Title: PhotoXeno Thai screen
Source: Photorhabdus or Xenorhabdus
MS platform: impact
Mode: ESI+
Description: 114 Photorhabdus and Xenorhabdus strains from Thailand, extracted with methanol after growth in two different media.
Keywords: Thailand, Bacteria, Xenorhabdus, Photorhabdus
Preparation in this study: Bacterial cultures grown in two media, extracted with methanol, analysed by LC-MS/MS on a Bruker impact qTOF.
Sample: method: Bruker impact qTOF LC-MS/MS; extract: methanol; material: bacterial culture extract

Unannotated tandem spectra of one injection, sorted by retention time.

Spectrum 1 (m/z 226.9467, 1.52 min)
strong (>30%): 108.987 158.964
medium (5-30%): 95.994 96.048 135.089 139.057 143.031 144.079 159.965 164.084 170.082 181.104 184.099
weak (<5%): 178.929 183.148

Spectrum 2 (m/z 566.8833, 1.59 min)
strong (>30%): 156.003 158.964 226.951
medium (5-30%): 177.984 223.992 227.955 236.032 245.971 291.092 291.978 362.929
weak (<5%): 129.102 175.034 249.062 273.121 279.072 294.940 313.957

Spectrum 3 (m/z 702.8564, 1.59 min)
strong (>30%): 158.964 226.951 291.978
medium (5-30%): 156.002 175.035 221.054 236.033 249.066 294.941 313.960 362.924 372.008 381.944 385.032 397.204 427.958 430.909 449.932

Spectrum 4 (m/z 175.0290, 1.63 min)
strong (>30%): 128.142
medium (5-30%): 101.003 114.102 129.067 129.147
weak (<5%): 98.095 117.069 118.065 128.063 130.068 173.106

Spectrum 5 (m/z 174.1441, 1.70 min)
strong (>30%): 128.143
medium (5-30%): 101.002 115.053 129.147 133.076
weak (<5%): 95.058 98.096 117.066 127.053 128.064 129.068 130.063 144.079 146.092

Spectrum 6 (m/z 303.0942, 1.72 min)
strong (>30%): 128.106 130.086 136.062 137.063 147.113
medium (5-30%): 104.052 107.046 112.086 126.055 129.105 132.101 135.090 146.078 156.100 164.995 175.120 185.092 211.118

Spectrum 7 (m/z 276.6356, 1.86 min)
strong (>30%): 191.086 192.093 203.085 220.089
medium (5-30%): 105.033 115.053 120.080 165.070 190.078 202.078 204.093 205.101 219.080 235.112
weak (<5%): 142.041 155.059 178.078 220.114

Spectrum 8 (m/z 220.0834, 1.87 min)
strong (>30%): 136.075 191.085 192.092
medium (5-30%): 102.931 103.053 107.048 119.051 120.080 121.028 123.044 133.032 134.955 145.066 148.057 157.072 161.107 175.123 189.068

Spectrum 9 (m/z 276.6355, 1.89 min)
strong (>30%): 191.086 192.093 220.088
medium (5-30%): 115.053 120.080 190.078 202.077 203.085 204.092 205.101 219.081 235.111
weak (<5%): 105.032 127.056 142.041 221.095

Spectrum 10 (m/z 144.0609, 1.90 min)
strong (>30%): 103.053
medium (5-30%): 97.970 98.060 100.989 102.011 103.881 104.908 105.043 112.074 113.030 114.043 115.057 117.057 118.073 121.080 129.053 131.050 132.066

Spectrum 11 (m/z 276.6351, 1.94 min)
strong (>30%): 191.086 192.093 220.088
medium (5-30%): 115.054 190.078 202.078 203.086 204.093 205.102 219.080 235.112
weak (<5%): 103.054 105.033 120.079 126.055 142.041 155.060 231.081

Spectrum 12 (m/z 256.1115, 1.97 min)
strong (>30%): 96.045 98.059 102.927 108.079 113.107 124.039 124.075 126.090 129.103 130.936 134.097 134.955 136.077 142.088 143.954 149.070 152.070 191.084

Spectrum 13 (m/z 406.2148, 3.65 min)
strong (>30%): 199.106 349.677 350.180 385.255 406.218
medium (5-30%): 128.107 134.027 156.101 183.150 227.103 230.138 233.092 323.197 367.244 371.219 386.258 389.228 403.268

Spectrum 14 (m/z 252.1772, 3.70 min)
strong (>30%): 193.134
medium (5-30%): 121.076 122.083 123.055 149.071 150.079 151.086 177.103 194.137
weak (<5%): 95.059 123.091 235.156

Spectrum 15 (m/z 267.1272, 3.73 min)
strong (>30%): 120.079 196.094
medium (5-30%): 97.967 98.059 99.062 103.053 110.070 112.036 112.087 114.092 126.102 134.027 142.055 152.056 163.088 187.122 188.147 205.135

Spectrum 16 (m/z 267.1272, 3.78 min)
strong (>30%): 110.070 112.036 120.080 196.096
medium (5-30%): 97.968 103.054 107.048 112.086 115.053 128.067 130.064 138.066 146.059 148.112 149.107 161.106 177.101 197.100

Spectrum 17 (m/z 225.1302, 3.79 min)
strong (>30%): 122.096
medium (5-30%): 97.075 103.054 105.044 107.048 114.102 120.080 123.099 124.039 147.091 164.119 181.145 190.098
weak (<5%): 105.069 121.076 139.122 148.075 165.101

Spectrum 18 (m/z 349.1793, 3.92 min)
strong (>30%): 128.106 349.183
medium (5-30%): 110.060 128.069 129.110 132.101 156.100 174.112 191.091
weak (<5%): 100.075 110.069 120.079 134.027 144.081 164.082 170.080 175.120 201.077

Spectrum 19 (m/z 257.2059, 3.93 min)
strong (>30%): 114.090
medium (5-30%): 97.074 100.075 103.054 104.049 112.086 115.092 120.079 126.102 128.069 130.064 132.044 134.956 142.085 157.076 158.060 162.038 194.136

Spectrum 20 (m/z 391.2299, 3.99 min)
strong (>30%): 110.095 179.154 223.144
medium (5-30%): 108.080 112.111 124.040 152.069 180.157 205.133 224.147
weak (<5%): 111.099 149.023 286.706 391.234

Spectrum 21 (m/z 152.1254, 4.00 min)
strong (>30%): 98.096 103.053 120.043 137.046
medium (5-30%): 95.048 96.044 104.056 107.067 108.080 109.013 109.049 110.034 110.061 124.005 129.069 131.049 132.062 137.062

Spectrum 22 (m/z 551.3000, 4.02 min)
strong (>30%): 520.797 521.297 542.791 543.292 551.305
medium (5-30%): 133.061 199.108 511.790 512.287 512.791 521.801 534.277 534.777 543.793 544.293
weak (<5%): 242.150 270.145 498.787

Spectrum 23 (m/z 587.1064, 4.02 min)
strong (>30%): 104.052 129.101 136.074 155.081 157.063 183.149 197.127 211.143 232.116 245.114 260.072 262.075 302.171 303.102 344.179 413.273 428.076 587.108

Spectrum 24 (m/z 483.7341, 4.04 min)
strong (>30%): 110.071 136.075 183.150 211.145 227.138 279.134 376.187
medium (5-30%): 120.078 126.055 170.081 197.129 233.129 235.080 245.115 261.124 285.119 297.140 298.176

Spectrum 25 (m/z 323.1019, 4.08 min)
strong (>30%): 120.081 131.048 173.072 191.082
medium (5-30%): 99.043 103.052 107.047 110.058 111.043 113.071 116.015 129.069 130.008 130.066 152.947 158.061 169.096 202.088

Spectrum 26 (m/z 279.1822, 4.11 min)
strong (>30%): 191.085 192.093 203.085 220.088
medium (5-30%): 115.053 120.080 142.041 190.078 193.096 202.078 204.092 205.101 219.080 221.092 235.110
weak (<5%): 105.033 129.101 178.078

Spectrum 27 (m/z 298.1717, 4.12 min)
strong (>30%): 120.080 241.134 256.145
medium (5-30%): 103.054 115.052 121.084 129.068 129.102 166.085 169.133 201.122 220.088 228.127 229.134 239.116 244.165 257.128 285.123

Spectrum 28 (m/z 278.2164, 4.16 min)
strong (>30%): 114.091 142.086 220.088 230.197
medium (5-30%): 100.074 115.093 120.080 131.129 185.165 188.175 192.093 203.086 205.101 213.163 214.164 221.092 231.200 235.111

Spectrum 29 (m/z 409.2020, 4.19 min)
strong (>30%): 129.102 164.106 230.139 323.196 338.168 407.188 409.205
medium (5-30%): 104.052 128.106 132.102 169.134 194.117 212.129 245.186 267.132 324.199 353.207 371.217

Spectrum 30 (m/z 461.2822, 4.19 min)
strong (>30%): 104.051 128.106 136.061 156.101 177.102 445.260
medium (5-30%): 99.090 107.048 148.073 211.144 212.059 227.138 285.125 344.182 403.232 427.247 446.262 461.288

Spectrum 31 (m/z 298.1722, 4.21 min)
strong (>30%): 103.053 105.070 110.069 115.053 120.080 121.085 129.069 155.060 220.088 256.145
medium (5-30%): 97.065 98.975 116.069 156.066 170.058 192.094 228.062 273.067

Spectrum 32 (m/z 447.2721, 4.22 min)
strong (>30%): 99.091 104.052 111.025 120.080 128.107 129.101 156.101 380.232 409.291 427.247 427.306 445.263
medium (5-30%): 110.070 183.147 211.144 212.061 254.102 385.227

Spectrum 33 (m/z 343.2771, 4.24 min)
strong (>30%): 116.016 162.022
medium (5-30%): 104.052 112.020 118.066 126.037 128.068 128.106 132.100 134.954 144.010 144.080 150.037 176.053 202.068 238.090 305.096 341.116

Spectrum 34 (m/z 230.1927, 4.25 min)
strong (>30%): 100.038 101.021 103.053 105.068 120.081 125.072 181.096 202.078 203.086
medium (5-30%): 112.088 118.063 122.018 126.057 134.979 135.025 136.074 142.065 161.072

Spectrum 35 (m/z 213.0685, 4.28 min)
strong (>30%): 114.091 164.070 211.144
medium (5-30%): 98.059 100.037 120.081 124.990 130.062 134.028 142.039 154.071 167.062 168.102 171.035 173.038 183.149 210.024 210.060

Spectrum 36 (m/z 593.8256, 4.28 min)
strong (>30%): 227.139 297.128 341.145 343.137 405.132 585.320 585.822
medium (5-30%): 273.126 279.145 287.140 313.123 359.129 362.170 403.144 404.148 406.132 563.325 563.827

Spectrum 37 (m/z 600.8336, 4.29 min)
strong (>30%): 570.330 592.325 592.826 600.839
medium (5-30%): 227.139 298.176 561.324 561.823 570.833 571.334 593.327 593.829
weak (<5%): 199.144 228.142 369.213 443.742 479.260 583.816

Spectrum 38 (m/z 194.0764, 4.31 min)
strong (>30%): 98.059 103.053 107.048 118.065 120.080 146.059 154.073
medium (5-30%): 100.075 109.005 115.054 116.050 117.057 124.111 128.061 129.068 134.058 169.133 191.086

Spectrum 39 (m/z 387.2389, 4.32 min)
strong (>30%): 286.206 387.243
medium (5-30%): 175.087 204.065 221.092 286.707
weak (<5%): 112.086 126.102 221.158 230.165 239.187 256.213 263.203 284.209 287.209 357.720 370.218 378.729

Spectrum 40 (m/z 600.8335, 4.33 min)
strong (>30%): 570.330 592.326 592.828 600.838
medium (5-30%): 199.144 227.139 298.175 387.244 387.744 479.258 561.325 570.833 571.334 593.330 593.830
weak (<5%): 133.061 394.162 561.820

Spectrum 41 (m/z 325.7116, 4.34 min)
strong (>30%): 116.070 129.102 169.134 226.155 269.174
medium (5-30%): 104.052 130.104 146.061 158.059 170.136 175.087 197.128 227.158 243.162 244.166 263.203 277.200
weak (<5%): 325.716

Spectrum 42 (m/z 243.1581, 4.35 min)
strong (>30%): 112.086 130.064 159.092 188.072
medium (5-30%): 114.101 115.086 118.065 120.080 131.068 132.081 146.060 162.974 170.060 171.063 174.134 175.088 228.821 243.160

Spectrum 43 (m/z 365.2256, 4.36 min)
strong (>30%): 134.026 365.230
medium (5-30%): 112.085 116.070 129.101 136.022 169.133 184.042 226.155 269.173 272.190 325.717 326.215 341.219
weak (<5%): 120.081 135.030 197.128 214.144

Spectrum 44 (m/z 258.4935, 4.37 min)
strong (>30%): 146.059 158.060 175.086 204.066 243.163
medium (5-30%): 112.086 115.086 126.102 130.065 148.075 162.055 176.090 186.055 188.151 221.092 221.160 239.187 256.213

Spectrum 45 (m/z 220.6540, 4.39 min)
strong (>30%): 191.086
medium (5-30%): 106.066 107.050 109.076 115.054 118.063 120.043 126.036 134.955 135.090 150.951 151.038 165.071 176.125 177.140 189.069 190.076 192.094

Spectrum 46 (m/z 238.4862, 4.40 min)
strong (>30%): 122.083 136.112 220.146
medium (5-30%): 105.043 120.043 121.075 124.040 130.065 134.096 135.091 151.122 153.137 161.107 177.138 178.134 191.083 195.160 204.110

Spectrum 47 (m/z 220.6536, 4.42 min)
strong (>30%): 134.955 177.139 191.085 192.093
medium (5-30%): 107.049 109.076 116.106 119.085 120.080 126.100 130.065 133.026 134.029 135.089 148.069 149.107 171.034 193.097

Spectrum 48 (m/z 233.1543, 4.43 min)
strong (>30%): 112.086 129.102 145.045 177.139 194.164 220.145
medium (5-30%): 99.012 101.005 114.037 120.043 122.082 130.064 135.987 145.098 162.124 173.041 188.120 220.087

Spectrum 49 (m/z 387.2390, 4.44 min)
strong (>30%): 387.243
medium (5-30%): 175.086 221.091 286.206 286.707 372.239
weak (<5%): 112.086 129.102 136.974 157.065 204.065 214.988 230.164 230.961 239.185 279.199 308.974 372.740

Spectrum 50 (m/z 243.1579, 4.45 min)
strong (>30%): 112.086 130.064 136.112 146.059 159.093 170.061 188.070 195.161 233.158 239.150
medium (5-30%): 115.086 126.101 132.081 144.081 178.134 204.113 211.154 240.152

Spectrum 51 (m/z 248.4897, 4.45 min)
strong (>30%): 112.086 115.086 126.102 130.065 146.060 159.092 170.060 188.071 188.151 233.159
medium (5-30%): 118.064 131.069 132.080 144.080 189.074 205.098 221.160 239.187

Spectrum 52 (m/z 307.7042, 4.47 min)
strong (>30%): 131.048 305.162
medium (5-30%): 103.053 112.086 120.080 130.065 132.051 136.973 158.093 159.092 175.118 188.072 214.152 231.170 233.160 246.113 256.197 288.135

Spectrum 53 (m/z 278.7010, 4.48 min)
strong (>30%): 192.093 220.088
medium (5-30%): 193.097 203.085 204.093 205.100 221.092 235.111
weak (<5%): 131.048 191.085 202.078 231.082

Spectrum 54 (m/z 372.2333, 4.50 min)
strong (>30%): 279.198 372.238
medium (5-30%): 188.071 279.699
weak (<5%): 112.086 115.086 126.102 159.092 205.097 223.157 225.171 242.197 256.195 270.192 280.201 287.219 342.714 363.724

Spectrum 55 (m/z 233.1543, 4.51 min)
strong (>30%): 120.079 126.101 132.101 159.092 220.143 231.171
medium (5-30%): 129.102 132.081 158.083 162.123 173.043 177.139 185.164 187.084 203.085 213.045 220.090 230.078

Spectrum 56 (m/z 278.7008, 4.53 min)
strong (>30%): 220.088
medium (5-30%): 120.080 131.048 192.093 203.085 204.093 205.101 221.092 235.112
weak (<5%): 191.085 193.097 206.105 277.154

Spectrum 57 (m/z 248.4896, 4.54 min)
strong (>30%): 112.086 115.086 126.102 130.064 146.059 159.092 170.060 188.070 233.159
medium (5-30%): 118.064 131.068 132.080 142.065 144.080 183.149 214.151 225.171 242.197

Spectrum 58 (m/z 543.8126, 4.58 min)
strong (>30%): 372.237 372.739
medium (5-30%): 187.107 211.144 244.129 261.123 282.146 282.182 298.177 360.193 373.238 429.234 513.309 513.805 535.304 535.805 541.230 543.819

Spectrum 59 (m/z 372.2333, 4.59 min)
strong (>30%): 279.198 372.237
medium (5-30%): 159.092 188.071 279.699 363.724
weak (<5%): 112.086 183.149 205.097 214.144 223.157 225.171 253.166 270.193 271.185 342.713 343.214 364.226

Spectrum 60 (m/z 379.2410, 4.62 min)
strong (>30%): 286.206 379.245
medium (5-30%): 159.092 188.070 286.707
weak (<5%): 112.086 115.086 126.102 205.097 230.165 239.186 253.166 256.213 284.208 287.209 301.235 349.721 370.733
